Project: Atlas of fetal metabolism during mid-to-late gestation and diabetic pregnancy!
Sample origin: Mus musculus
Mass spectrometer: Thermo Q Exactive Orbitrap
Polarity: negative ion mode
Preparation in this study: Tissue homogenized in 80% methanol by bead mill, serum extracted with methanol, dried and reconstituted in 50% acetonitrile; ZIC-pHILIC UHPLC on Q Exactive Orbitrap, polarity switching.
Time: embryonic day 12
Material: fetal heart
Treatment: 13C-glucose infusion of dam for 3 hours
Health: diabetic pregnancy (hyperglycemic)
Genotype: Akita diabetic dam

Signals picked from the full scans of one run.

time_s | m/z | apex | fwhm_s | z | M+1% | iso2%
1171 | 103.998 | 1.3e4 | 199 | - | - | -
1171 | 577.687 | 1.3e4 | 21 | - | - | -
1171 | 161.943 | 1.0e4 | 20 | - | - | -
1171 | 496.752 | 1.0e4 | 23 | - | - | -
1171 | 392.784 | 1.0e4 | 24 | - | - | -
1171 | 309.872 | 7.8e3 | 30 | - | - | -
1174 | 436.773 | 1.4e5 | 58 | - | - | -
1174 | 374.772 | 1.2e5 | 54 | - | - | -
1174 | 182.988 | 6.8e4 | 24 | - | - | -
1174 | 474.729 | 5.9e4 | 51 | - | - | -
1174 | 536.728 | 5.2e4 | 51 | - | - | -
1174 | 430.738 | 4.4e4 | 54 | - | - | -
1174 | 636.684 | 2.9e4 | 41 | - | - | -
1174 | 476.727 | 2.7e4 | 48 | - | - | -
1174 | 538.726 | 2.4e4 | 48 | - | - | -
1174 | 259.878 | 9.5e3 | 24 | - | - | -
1181 | 396.795 | 2.2e4 | 30 | - | - | -
1184 | 314.850 | 3.1e4 | 37 | - | - | -
1184 | 272.837 | 2.3e4 | 34 | - | - | -
1184 | 336.808 | 2.0e4 | 37 | - | - | -
1184 | 340.829 | 1.9e4 | 41 | - | - | -
1184 | 403.922 | 1.6e4 | 34 | - | - | -
1184 | 294.851 | 1.5e4 | 31 | - | - | -
1184 | 238.884 | 1.3e4 | 27 | - | - | -
1184 | 354.818 | 1.2e4 | 20 | - | - | -
1184 | 425.904 | 1.2e4 | 27 | - | - | -
1184 | 158.936 | 9.7e3 | 41 | - | - | -
1188 | 232.904 | 5.0e4 | 41 | - | - | -
1188 | 254.862 | 4.7e4 | 38 | - | - | -
1188 | 365.966 | 2.0e4 | 45 | - | - | -
1188 | 498.735 | 1.6e4 | 41 | - | - | -
1188 | 303.966 | 1.4e4 | 34 | - | - | -
1188 | 392.773 | 1.4e4 | 27 | - | - | -
1188 | 502.760 | 1.4e4 | 27 | - | - | -
1188 | 394.774 | 1.1e4 | 17 | - | - | -
1188 | 269.054 | 1.1e4 | 41 | - | - | -
1188 | 436.788 | 9.6e3 | 27 | - | - | -
1188 | 518.733 | 9.0e3 | 14 | - | - | -
1191 | 266.010 | 5.4e4 | 89 | - | - | -
1191 | 376.799 | 2.5e4 | 34 | - | - | -
